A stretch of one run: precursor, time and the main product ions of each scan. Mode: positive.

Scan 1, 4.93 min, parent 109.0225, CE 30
[87.0042 <100> 77.9989 <35> 42.0340 <20> 86.0065 <11> 96.0094 <4> 77.0012 <4>]

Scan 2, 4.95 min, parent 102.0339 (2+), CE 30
[79.0180 <100> 70.0127 <36> 90.5259 <36> 88.0232 <21> 56.9649 <20> 59.0605 <18> 67.5100 <12> 81.5206 <12> 102.0337 <10> 99.5312 <8>]

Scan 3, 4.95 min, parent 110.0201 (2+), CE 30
[87.0041 <100> 98.5122 <63> 89.5068 <56> 110.0202 <50> 77.9988 <45> 113.9638 <27> 131.9744 <14> 99.5124 <9> 154.9905 <9> 88.0043 <8>]

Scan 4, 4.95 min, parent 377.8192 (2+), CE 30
[234.1780 <100> 302.1973 <41> 84.0807 <31> 234.6806 <24> 284.1848 <23> 102.0918 <23> 123.1171 <19> 424.3080 <9> 166.1606 <7> 288.2928 <6>]

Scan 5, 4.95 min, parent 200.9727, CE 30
[93.1000 <100> 111.0651 <99> 127.8407 <95>]

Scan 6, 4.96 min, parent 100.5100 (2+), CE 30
[59.0605 <100> 60.0447 <13> 79.0179 <12> 70.0129 <7> 90.5258 <6> 121.2126 <5> 83.0857 <5> 47.4232 <5> 170.0510 <5> 117.5884 <5>]

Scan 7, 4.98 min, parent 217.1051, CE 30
[217.1049 <100> 126.4021 <19> 75.5157 <16> 60.9332 <16> 139.7308 <15>]

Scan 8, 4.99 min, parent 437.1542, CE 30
[437.1511 <100> 147.7303 <79> 82.7314 <77> 80.5102 <73> 237.3436 <70> 65.7597 <65>]

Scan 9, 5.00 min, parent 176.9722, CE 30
[53.8340 <100> 157.9617 <98> 91.8708 <96> 44.5733 <95> 168.2577 <95> 94.9006 <81>]

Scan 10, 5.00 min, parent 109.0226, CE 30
[87.0042 <100> 77.9989 <42> 42.0340 <20> 86.0066 <9> 77.0012 <5> 96.0096 <3>]

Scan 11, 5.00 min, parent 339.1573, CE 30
[339.1576 <100> 97.1014 <34> 57.0699 <28> 95.0862 <28> 100.0753 <23> 123.1185 <23> 111.1168 <21> 54.9693 <20>]

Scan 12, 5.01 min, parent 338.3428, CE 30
[57.0700 <100> 69.0702 <99> 95.0859 <73> 338.3452 <69> 96.9023 <55> 97.1013 <53>]

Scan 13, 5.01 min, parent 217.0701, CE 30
[118.0440 <100>]

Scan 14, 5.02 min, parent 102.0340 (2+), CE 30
[79.0180 <100> 90.5260 <85> 102.0341 <82> 81.5207 <32> 59.0605 <32> 56.9649 <31> 70.0127 <28> 88.0233 <22> 99.5313 <15> 122.5474 <15>]

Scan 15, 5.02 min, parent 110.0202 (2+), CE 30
[87.0042 <100> 98.5122 <61> 89.5069 <59> 110.0202 <52> 77.9989 <47> 113.9639 <29> 131.9745 <14> 99.5124 <11> 88.0043 <10> 154.9906 <10>]

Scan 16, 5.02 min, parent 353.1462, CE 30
[353.1456 <100> 103.0756 <20> 55.5962 <10> 60.1516 <10> 97.9387 <10> 63.7481 <9>]

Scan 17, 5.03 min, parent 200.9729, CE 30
[114.9722 <100> 50.4449 <84> 143.3207 <77> 148.9058 <77>]

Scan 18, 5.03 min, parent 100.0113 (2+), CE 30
[59.0605 <100> 88.5750 <8> 97.6284 <8> 133.7673 <7>]

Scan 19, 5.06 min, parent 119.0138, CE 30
[72.0810 <100> 59.0731 <22> 73.0848 <6> 101.8638 <5>]

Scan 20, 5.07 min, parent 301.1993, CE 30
[301.1994 <100> 102.0917 <8> 279.2100 <6> 216.7737 <6>]

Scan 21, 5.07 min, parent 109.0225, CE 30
[87.0041 <100> 77.9988 <39> 42.0340 <23> 86.0065 <11> 109.0225 <6> 77.0013 <4> 96.0096 <3> 68.9934 <3>]

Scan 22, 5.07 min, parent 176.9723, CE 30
[40.7219 <100> 120.1287 <86> 73.5161 <79> 55.9250 <73>]

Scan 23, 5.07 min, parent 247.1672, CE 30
[124.0872 <100>]

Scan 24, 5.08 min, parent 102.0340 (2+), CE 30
[79.0180 <100> 102.0340 <93> 90.5260 <85> 59.0605 <40> 81.5207 <37> 56.9649 <31> 70.0127 <31> 88.0233 <23> 122.5473 <19> 99.5313 <15>]

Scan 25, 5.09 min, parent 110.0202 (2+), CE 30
[87.0041 <100> 98.5121 <61> 89.5068 <54> 110.0202 <48> 77.9988 <45> 113.9638 <28> 131.9744 <13> 99.5123 <12> 88.0043 <12> 154.9905 <9>]

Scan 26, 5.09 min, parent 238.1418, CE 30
[238.1434 <100> 89.0599 <36> 74.0578 <31> 131.1633 <30>]

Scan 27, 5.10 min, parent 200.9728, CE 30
[114.9717 <100> 54.4390 <85> 141.7130 <82> 109.2496 <81> 79.2547 <81> 47.7214 <79>]

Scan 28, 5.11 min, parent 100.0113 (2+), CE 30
[59.0605 <100> 60.0443 <12> 83.0861 <10> 73.2976 <7> 51.7640 <7> 72.0449 <7> 51.3070 <6> 175.8771 <6> 72.2765 <6>]

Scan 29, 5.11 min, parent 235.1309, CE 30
[86.0966 <100> 235.1310 <24> 175.1670 <6>]

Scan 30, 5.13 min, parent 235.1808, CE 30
[86.0965 <100> 235.1791 <7>]

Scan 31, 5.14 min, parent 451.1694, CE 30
[451.1713 <100> 377.1331 <62> 87.1200 <33> 130.8280 <31> 443.0215 <31>]

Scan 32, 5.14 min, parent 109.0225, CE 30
[87.0041 <100> 77.9989 <39> 42.0340 <21> 86.0065 <9> 96.0094 <4> 77.0012 <4>]

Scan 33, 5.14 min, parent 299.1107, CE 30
[299.1110 <100> 211.0586 <34> 116.6737 <29> 123.1175 <28> 103.5344 <26>]

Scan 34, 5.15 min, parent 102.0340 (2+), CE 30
[79.0180 <100> 70.0127 <44> 90.5259 <39> 59.0605 <24> 88.0233 <23> 56.9649 <22> 81.5207 <15> 67.5102 <11> 58.5046 <9> 102.0338 <9>]

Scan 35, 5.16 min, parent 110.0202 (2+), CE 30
[87.0041 <100> 98.5121 <65> 89.5068 <54> 110.0202 <49> 77.9988 <42> 113.9638 <27> 99.5123 <14> 131.9744 <14> 88.0043 <13> 154.9905 <9>]

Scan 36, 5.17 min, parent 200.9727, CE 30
[132.1014 <100> 46.6998 <84> 54.4810 <79> 127.8838 <75> 48.4820 <68>]

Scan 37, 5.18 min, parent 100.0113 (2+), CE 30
[59.0605 <100> 60.0444 <8> 183.0477 <6> 112.5913 <6> 62.0472 <6> 80.1116 <5> 52.0693 <5> 125.8782 <5> 161.3551 <5> 151.1540 <5>]

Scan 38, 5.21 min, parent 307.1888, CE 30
[307.1898 <100> 84.0632 <43> 55.9113 <41> 64.0283 <41> 79.0499 <41> 116.1548 <38> 235.1339 <36>]

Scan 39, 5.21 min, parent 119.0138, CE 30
[72.0809 <100> 59.0731 <13> 113.9638 <5>]

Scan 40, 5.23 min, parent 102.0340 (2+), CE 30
[79.0180 <100> 70.0127 <43> 90.5260 <40> 59.0605 <32> 56.9649 <24> 88.0233 <19> 102.0340 <13> 81.5206 <13> 67.5101 <9> 99.5313 <8>]

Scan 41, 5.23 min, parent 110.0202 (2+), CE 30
[87.0042 <100> 98.5122 <64> 89.5069 <55> 110.0202 <54> 77.9989 <44> 113.9639 <27> 99.5124 <17> 88.0044 <15> 131.9745 <14> 154.9906 <9>]

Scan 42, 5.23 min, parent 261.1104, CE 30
[261.1069 <100> 148.9385 <47> 156.0490 <39>]

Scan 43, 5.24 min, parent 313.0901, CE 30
[74.9206 <100> 313.0898 <95> 62.6713 <89> 141.2162 <84>]

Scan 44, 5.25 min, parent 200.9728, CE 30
[57.0700 <100> 71.0858 <88> 85.1016 <26>]

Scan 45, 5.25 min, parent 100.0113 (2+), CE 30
[59.0605 <100> 60.0445 <11> 72.0446 <4> 55.0182 <4> 55.0544 <4> 83.0131 <3>]

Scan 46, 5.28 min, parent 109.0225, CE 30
[87.0042 <100> 77.9989 <39> 42.0340 <22> 86.0065 <10> 96.0097 <4> 77.0013 <4>]

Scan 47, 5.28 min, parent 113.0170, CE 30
[89.0019 <100> 98.0074 <35> 42.0340 <25> 90.0007 <20> 101.0111 <13> 100.0115 <8> 72.9374 <8> 99.0064 <7> 113.0172 <7> 79.9969 <5>]

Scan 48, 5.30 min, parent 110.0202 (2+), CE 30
[87.0042 <100> 98.5122 <68> 110.0202 <65> 89.5068 <63> 77.9989 <44> 113.9639 <29> 99.5124 <23> 88.0044 <18> 131.9744 <15> 154.9906 <11>]

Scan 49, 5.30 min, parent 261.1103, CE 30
[261.1077 <100> 58.0652 <16> 154.9908 <12> 116.8993 <12> 166.8733 <12> 244.1183 <10>]

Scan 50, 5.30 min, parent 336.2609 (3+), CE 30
[202.1084 <100> 123.1167 <70> 312.2550 <68> 283.2647 <68> 340.3215 <61> 302.1967 <41> 312.7563 <30> 341.3255 <25> 245.1491 <21> 153.1542 <17>]

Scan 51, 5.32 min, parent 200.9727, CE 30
[57.0699 <100> 71.0856 <73> 85.1014 <32> 154.1381 <9>]

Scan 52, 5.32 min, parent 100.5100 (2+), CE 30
[59.0605 <100> 60.0446 <12> 79.0180 <9> 95.6557 <4> 64.6851 <4> 102.9159 <3>]

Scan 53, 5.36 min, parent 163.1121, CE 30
[163.0395 <100> 163.1121 <70> 164.0427 <9> 164.1153 <9> 203.3697 <3> 163.1483 <3> 518.1061 <3> 909.5015 <3> 458.6369 <3> 258.0649 <3>]

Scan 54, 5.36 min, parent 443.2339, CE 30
[443.2336 <100> 268.3374 <1> 359.3245 <1>]

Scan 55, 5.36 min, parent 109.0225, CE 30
[87.0042 <100> 77.9989 <41> 42.0339 <20> 86.0065 <9> 77.0013 <4> 96.0094 <4>]

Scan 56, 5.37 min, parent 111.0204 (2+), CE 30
[87.0042 <100> 88.5033 <98> 100.0113 <57> 88.0043 <55> 99.5124 <51> 98.5122 <48> 77.9988 <45> 89.5068 <38> 79.4980 <32> 91.0060 <29>]

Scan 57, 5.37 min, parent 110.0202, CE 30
[87.0041 <100> 77.9988 <39> 42.0340 <25> 110.0202 <22> 88.0043 <21> 97.0097 <5> 99.0135 <4> 96.0095 <4> 86.0066 <4> 100.0113 <3>]

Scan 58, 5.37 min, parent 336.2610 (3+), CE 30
[123.1171 <100> 340.3214 <87> 202.1080 <69> 283.2632 <52> 193.1388 <44> 302.1969 <35> 345.2379 <23> 341.3253 <22> 312.2546 <21> 540.4274 <13>]

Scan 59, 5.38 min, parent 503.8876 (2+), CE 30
[340.3217 <100> 202.1077 <33> 123.1171 <29> 341.3236 <26> 585.3752 <20> 283.2644 <15> 284.1866 <14> 823.6051 <13> 586.3823 <9> 385.2730 <8>]

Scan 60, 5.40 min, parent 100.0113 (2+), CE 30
[59.0605 <100> 60.0445 <12> 51.2598 <8> 129.3780 <7> 60.3381 <7> 72.0448 <6> 117.5621 <6> 82.0292 <6>]

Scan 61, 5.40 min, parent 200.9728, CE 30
[57.0702 <100> 71.0858 <68> 73.0621 <29>]

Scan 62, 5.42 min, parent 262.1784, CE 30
[262.1790 <100> 99.0924 <36> 257.0804 <30> 249.8555 <29> 98.9184 <29> 94.0210 <26>]

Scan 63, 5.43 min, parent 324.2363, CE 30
[135.0807 <100> 136.0841 <5>]

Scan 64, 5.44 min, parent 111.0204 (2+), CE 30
[88.5033 <100> 87.0042 <84> 100.0113 <60> 99.5124 <54> 88.0044 <52> 98.5122 <39> 77.9989 <39> 89.5069 <36> 79.4980 <35> 91.0060 <29>]

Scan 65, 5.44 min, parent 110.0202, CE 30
[87.0042 <100> 77.9989 <38> 42.0340 <26> 110.0203 <26> 88.0044 <25> 97.0097 <6> 99.0136 <4> 86.0065 <4> 96.0095 <4> 100.0113 <4>]

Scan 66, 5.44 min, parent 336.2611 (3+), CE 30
[123.1172 <100> 340.3219 <98> 283.2632 <62> 202.1075 <47> 302.1974 <45> 193.1389 <27> 312.2543 <20> 341.3262 <20> 324.2176 <13> 345.2380 <12>]

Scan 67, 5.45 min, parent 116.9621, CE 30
[72.0810 <100> 70.0654 <70> 59.0732 <15> 60.0445 <10>]

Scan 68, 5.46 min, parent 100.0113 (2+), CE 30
[59.0605 <100> 60.0445 <13> 83.0858 <4>]

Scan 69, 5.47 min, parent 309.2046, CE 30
[309.2035 <100> 65.8213 <23> 183.5102 <22> 74.1215 <21> 50.0095 <20>]

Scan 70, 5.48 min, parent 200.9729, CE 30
[99.5421 <100> 175.7373 <77> 66.5772 <76>]

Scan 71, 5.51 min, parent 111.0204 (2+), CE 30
[88.5033 <100> 87.0042 <65> 100.0113 <57> 99.5124 <47> 88.0044 <46> 79.4980 <35> 98.5122 <31> 77.9989 <29> 91.0060 <29> 89.5068 <28>]

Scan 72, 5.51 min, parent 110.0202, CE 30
[87.0041 <100> 77.9988 <41> 88.0043 <29> 110.0202 <29> 42.0339 <26> 97.0097 <6> 100.0114 <4> 96.0095 <4> 99.0134 <4> 86.0066 <3>]

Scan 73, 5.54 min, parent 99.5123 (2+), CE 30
[59.0605 <100> 101.0712 <16> 60.0445 <11> 65.4924 <5> 67.1675 <5> 87.5049 <5> 93.8779 <5> 61.0222 <5> 54.9816 <5> 74.6195 <5>]

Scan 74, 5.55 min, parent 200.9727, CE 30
[115.7186 <100> 157.8425 <94> 164.4068 <86> 95.6219 <86>]

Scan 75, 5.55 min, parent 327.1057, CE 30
[81.6443 <100> 52.2676 <96> 189.8151 <93> 259.4224 <86> 58.5129 <85> 52.9839 <83>]

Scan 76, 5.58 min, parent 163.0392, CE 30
[163.0393 <100> 160.3977 <5>]

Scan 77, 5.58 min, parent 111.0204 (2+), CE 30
[88.5033 <100> 100.0113 <58> 87.0042 <51> 88.0044 <46> 99.5124 <45> 79.4980 <32> 91.0060 <28> 98.5122 <26> 77.9988 <25> 89.5068 <21>]

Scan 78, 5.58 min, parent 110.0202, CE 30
[87.0041 <100> 77.9988 <44> 88.0043 <29> 42.0339 <28> 110.0202 <26> 97.0097 <7> 100.0111 <5> 96.0095 <4> 78.9990 <3> 86.0065 <3>]

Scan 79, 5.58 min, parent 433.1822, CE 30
[250.0710 <100> 266.0679 <100> 278.0684 <74> 310.0949 <72> 282.0981 <67> 224.0924 <59> 88.8945 <56> 333.1501 <55> 372.3753 <55> 412.4998 <53>]

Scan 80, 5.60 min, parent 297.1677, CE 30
[297.1683 <100> 51.0754 <4> 57.9035 <4>]

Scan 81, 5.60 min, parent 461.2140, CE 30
[114.8959 <100> 129.8479 <89> 343.3123 <89> 51.7788 <87>]

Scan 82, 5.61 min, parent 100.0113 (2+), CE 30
[59.0605 <100> 60.0444 <9> 184.6458 <6> 103.5176 <6> 83.0856 <5> 57.0453 <5> 66.6006 <5> 130.7223 <5> 48.4764 <5> 53.9300 <5>]

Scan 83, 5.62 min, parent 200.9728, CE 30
[114.9720 <100> 105.9390 <95>]

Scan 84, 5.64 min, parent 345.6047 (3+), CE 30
[368.3546 <100> 123.1172 <85> 202.1080 <83> 311.2947 <52> 184.1334 <37> 326.2695 <35> 143.0948 <30> 369.3569 <30> 724.8527 <27> 976.5509 <25>]

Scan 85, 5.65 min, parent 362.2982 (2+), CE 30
[340.3214 <100> 202.1077 <76> 283.2637 <74> 123.1170 <49> 312.2545 <42> 86.0965 <41> 341.3248 <41> 135.0807 <33> 364.2667 <28> 312.7553 <26>]

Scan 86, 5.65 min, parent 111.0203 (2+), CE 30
[88.5033 <100> 100.0113 <64> 99.5124 <47> 87.0042 <46> 88.0044 <44> 79.4980 <31> 91.0060 <30> 98.5122 <24> 111.0204 <24> 77.9989 <20>]

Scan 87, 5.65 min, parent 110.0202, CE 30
[87.0042 <100> 77.9989 <43> 88.0043 <35> 42.0340 <29> 110.0202 <27> 97.0097 <9> 100.0112 <6> 99.0136 <5> 78.9989 <4> 86.0066 <4>]

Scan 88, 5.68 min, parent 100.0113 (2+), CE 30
[59.0605 <100> 60.0445 <10> 197.6345 <5> 65.2189 <5> 57.0937 <5> 168.8188 <4> 164.1950 <4>]

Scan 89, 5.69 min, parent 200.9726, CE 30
[130.1597 <100> 124.1546 <32> 111.9654 <31>]

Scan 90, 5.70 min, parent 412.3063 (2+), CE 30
[202.1078 <100> 340.3214 <89> 312.2540 <68> 123.1174 <54> 283.2654 <54> 184.1343 <26> 312.7578 <22> 324.2186 <21> 341.3266 <16> 203.1120 <15>]

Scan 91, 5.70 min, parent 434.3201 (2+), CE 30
[340.3207 <100> 123.1171 <55> 102.0914 <54> 283.2639 <42> 202.1089 <31> 246.1347 <25> 341.3248 <24> 184.0741 <18> 446.2365 <16> 184.1332 <15>]

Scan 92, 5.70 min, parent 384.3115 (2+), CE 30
[146.1177 <100> 340.3209 <94> 123.1170 <84> 346.2233 <73> 283.2634 <73> 184.0741 <50> 102.0916 <33> 81.0700 <26> 341.3234 <24> 264.2682 <19>]

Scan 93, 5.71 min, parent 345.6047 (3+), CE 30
[368.3517 <100> 123.1168 <73> 202.1077 <69> 193.1396 <51> 311.2963 <48> 302.1974 <28> 143.0946 <27> 324.2179 <23> 369.3585 <20> 193.6417 <18>]

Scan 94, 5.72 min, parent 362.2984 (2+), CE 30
[102.0915 <100> 340.3215 <79> 123.1170 <49> 283.2636 <44> 302.1966 <41> 540.4273 <20> 341.3257 <16> 81.0701 <13> 284.2670 <8> 441.3323 <8>]

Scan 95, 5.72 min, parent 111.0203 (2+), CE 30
[88.5033 <100> 100.0113 <61> 88.0044 <43> 99.5124 <43> 87.0042 <38> 79.4980 <38> 91.0060 <32> 98.5122 <20> 111.0204 <19> 77.9989 <18>]

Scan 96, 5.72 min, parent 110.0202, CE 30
[87.0041 <100> 88.0044 <39> 77.9988 <38> 42.0339 <30> 110.0202 <30> 97.0096 <11> 100.0113 <9> 96.0095 <5> 78.9990 <5> 86.0066 <4>]

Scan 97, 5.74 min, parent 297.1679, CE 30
[297.1680 <100> 225.1467 <13> 272.6656 <5> 276.3343 <5> 83.5219 <4> 266.4344 <4> 215.5342 <4> 89.2110 <4>]

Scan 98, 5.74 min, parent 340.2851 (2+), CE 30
[258.1704 <100> 283.2650 <73> 123.1171 <64> 102.0915 <22> 140.1440 <21> 397.3061 <20> 284.2684 <15> 81.0699 <15> 380.2819 <13> 258.2030 <9>]

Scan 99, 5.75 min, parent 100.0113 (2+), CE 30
[59.0605 <100> 60.0445 <9> 53.0562 <4>]

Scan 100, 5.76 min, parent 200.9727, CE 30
[157.7430 <100> 65.4300 <99> 114.2417 <90> 120.9960 <81>]

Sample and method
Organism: Chryseobacterium timonianum
MS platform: Thermo Orbitrap Exploris 120
Study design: Psychrophilic and thermophilic bacterial isolates from raw cow milk were re-inoculated into sterilized milk to profile their metabolites. The study asks how the two groups differ in metabolic signatures relevant to milk spoilage and safety. Each isolate has one run per ion mode.
Sample: treatment: psychrophilic isolate inoculated, 6.5 C for 10 days; group: psychrophile; strain: isolate G5; method: positive ion mode; material: sterilized milk culture
Study: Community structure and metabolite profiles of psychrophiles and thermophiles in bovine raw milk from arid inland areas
